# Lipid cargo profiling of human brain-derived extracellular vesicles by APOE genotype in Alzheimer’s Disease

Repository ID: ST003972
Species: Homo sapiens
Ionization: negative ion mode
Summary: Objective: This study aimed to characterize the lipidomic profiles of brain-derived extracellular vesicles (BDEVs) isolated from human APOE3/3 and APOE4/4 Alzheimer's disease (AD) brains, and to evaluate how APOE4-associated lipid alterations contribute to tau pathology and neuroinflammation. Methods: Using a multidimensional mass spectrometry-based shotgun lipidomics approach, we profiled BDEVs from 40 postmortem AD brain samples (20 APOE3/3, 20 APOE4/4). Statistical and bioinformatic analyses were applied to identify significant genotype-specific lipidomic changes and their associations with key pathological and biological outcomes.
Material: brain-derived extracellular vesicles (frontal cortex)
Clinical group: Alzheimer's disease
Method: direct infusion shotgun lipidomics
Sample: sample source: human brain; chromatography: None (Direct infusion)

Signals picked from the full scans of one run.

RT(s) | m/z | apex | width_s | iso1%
122 | 761.494 | 5.2e4 | 2 | -
123 | 554.955 | 8.5e4 | 4 | -
123 | 867.597 | 7.9e4 | 12 | -
123 | 626.952 | 6.0e4 | 4 | -
126 | 825.934 | 8.4e4 | 12 | -
126 | 725.940 | 7.5e4 | 3 | -
126 | 576.955 | 7.3e4 | 5 | -
126 | 968.946 | 7.7e4 | 4 | -
126 | 653.493 | 7.3e4 | 3 | -
126 | 658.527 | 6.9e4 | 2 | -
126 | 661.548 | 6.3e4 | 7 | -
126 | 654.949 | 6.0e4 | 5 | -
126 | 845.538 | 6.0e4 | 8 | -
126 | 783.537 | 5.9e4 | 3 | -
126 | 919.840 | 5.4e4 | 4 | -
126 | 939.838 | 5.3e4 | 5 | -
126 | 574.489 | 4.8e4 | 4 | -
128 | 610.917 | 7.6e4 | 12 | -
129 | 709.442 | 6.1e4 | 12 | -
129 | 729.565 | 6.0e4 | 6 | -
129 | 872.676 | 5.1e4 | 7 | -
129 | 776.438 | 5.1e4 | 4 | -
130 | 820.547 | 8.5e4 | 26 | -
130 | 612.915 | 5.0e4 | 3 | -
130 | 562.589 | 4.9e4 | 7 | -
130 | 889.565 | 4.7e4 | 4 | -
130 | 761.554 | 4.9e4 | 4 | -
131 | 875.660 | 6.7e4 | 10 | -
131 | 622.373 | 6.3e4 | 7 | -
131 | 714.302 | 8.6e4 | 21 | -
131 | 831.538 | 7.3e4 | 10 | -
131 | 826.491 | 6.8e4 | 9 | -
131 | 650.369 | 6.7e4 | 8 | -
131 | 594.342 | 6.6e4 | 5 | -
131 | 803.544 | 6.4e4 | 9 | -
131 | 758.492 | 5.7e4 | 6 | -
131 | 843.554 | 5.5e4 | 7 | -
132 | 627.477 | 8.0e4 | 21 | -
132 | 842.530 | 6.6e4 | 6 | -
132 | 653.493 | 6.1e4 | 6 | -
